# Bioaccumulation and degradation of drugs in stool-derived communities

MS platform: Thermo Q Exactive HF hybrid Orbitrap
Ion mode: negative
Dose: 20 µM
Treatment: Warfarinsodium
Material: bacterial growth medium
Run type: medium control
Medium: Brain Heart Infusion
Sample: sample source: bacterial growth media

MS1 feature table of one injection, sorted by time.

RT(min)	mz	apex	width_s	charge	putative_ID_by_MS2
0.34	231.932	4.3e6	1	-
0.34	146.938	2.1e6	3	-
0.37	112.985	8.6e6	3	-
0.39	305.590	1.6e6	2	-
0.40	307.098	9.9e8	2	1	C19H15O4-
0.40	76.774	9.0e6	2	-
0.40	76.775	7.7e6	2	-
0.40	77.025	2.0e6	2	-
0.40	403.307	1.7e6	2	-
0.40	77.026	1.6e6	2	-
0.40	250.063	1.6e6	2	-
0.40	308.616	1.6e6	2	-
0.41	375.276	2.1e6	2	1
0.41	375.085	1.6e6	2	1	C20H16NaO6-
0.42	121.029	3.6e7	1	1
0.42	144.045	1.8e7	2	-	C9H6NO-
0.42	150.019	1.0e7	2	1
0.42	91.003	3.6e6	22	-
0.42	228.124	3.6e6	1	-	C11H18NO4-
0.42	242.140	2.9e6	2	-
0.42	166.050	2.2e6	2	-
0.42	204.066	1.7e6	1	-
0.42	172.040	1.6e6	1	-
0.42	180.102	1.5e6	2	-
0.43	112.985	3.5e7	2	1
0.43	189.076	2.2e7	2	1	C8H13O5-
0.43	187.007	1.6e7	2	1	C7H7O4S-
0.43	195.113	7.5e6	2	1	C10H15N2O2-
0.43	188.986	3.6e6	2	-
0.43	68.995	3.5e6	2	-
0.43	154.980	3.4e6	2	-
0.43	136.040	3.2e6	2	1
0.43	126.904	3.0e6	1	-
0.43	122.024	2.7e6	2	-
0.43	203.002	2.3e6	1	-
0.43	160.920	1.9e6	1	-
0.43	229.098	1.9e6	2	1
0.43	190.928	5.1e6	5	-
0.43	146.938	3.0e6	6	-
0.44	126.952	8.5e6	1	-	CH3O3S2-
0.45	61.987	2.6e6	2	-
0.45	181.098	1.6e6	6	1
0.46	231.932	3.1e6	13	-
0.46	160.841	1.5e6	3	-
0.46	128.034	2.3e6	42	-
0.46	84.950	2.0e6	4	-
0.47	82.953	5.3e6	5	-
0.47	242.140	2.2e6	2	-
0.47	193.090	1.9e6	2	-
0.48	228.124	5.4e6	2	1	C11H18NO4-
0.48	253.062	1.8e6	2	1
0.48	214.108	1.8e6	2	1	C10H16NO4-
0.49	101.024	2.0e6	2	-
0.50	200.092	4.1e7	3	1	C9H14NO4-
0.50	156.102	1.1e7	3	1	C8H14NO2-
0.50	299.161	1.7e6	2	1	C14H23N2O5-
0.50	234.077	3.4e6	5	1	C12H12NO4-
0.52	112.985	1.6e7	3	1
0.52	200.129	1.2e7	3	1
0.52	140.035	9.1e6	2	1	C6H6NO3-
0.52	151.039	5.0e6	3	1	C8H7O3-
0.52	142.087	3.1e6	6	1
0.52	98.024	1.6e6	2	-
0.52	126.952	1.1e7	2	-	CH3O3S2-
0.52	186.077	1.0e7	5	1	C8H12NO4-
0.52	307.073	3.9e6	2	1
0.52	153.066	1.8e6	4	-
0.53	131.071	3.1e7	3	1	C6H11O3-
0.53	175.061	5.0e6	2	1	C7H11O5-
0.53	137.024	4.7e6	5	1	C7H5O3-
0.53	107.049	3.2e6	2	1
0.54	186.113	4.2e6	3	1	C9H16NO3-
0.54	428.186	3.5e6	3	1
0.55	234.113	2.9e6	5	1	C13H16NO3-
0.55	167.046	2.2e6	2	-
0.55	82.953	9.2e6	3	-
0.55	84.950	3.8e6	3	-
0.55	129.019	2.9e6	3	1
0.56	210.077	2.0e6	3	1	C10H12NO4-
0.57	145.050	6.0e6	3	1	C6H9O4-
0.58	115.003	2.3e6	4	1
0.59	117.055	4.0e7	4	1	C5H9O3-
0.59	89.024	1.7e7	2	1
0.59	165.055	5.8e6	4	1	3-phenyllactic acid, C9H10O3 [M-H]-
0.59	84.950	2.4e6	3	-
0.59	218.049	2.1e6	6	1	C8H12NO4S-
0.59	218.085	1.8e6	6	1	C9H16NO3S-
0.60	161.045	2.7e6	6	-	C6H9O5-
0.61	61.987	1.9e6	3	-
0.62	103.039	1.2e7	3	1	C4H7O3-
0.62	259.109	3.1e6	6	1
0.62	129.055	5.8e6	3	-
0.63	172.097	1.6e7	5	1	C8H14NO3-
0.63	61.987	7.9e6	1	-
0.63	110.957	7.8e6	6	-
0.65	187.861	1.9e6	7	-
0.65	61.987	1.3e7	2	-
0.67	61.987	1.5e7	4	-
0.67	158.082	7.0e6	3	-
0.67	110.975	2.8e6	8	-
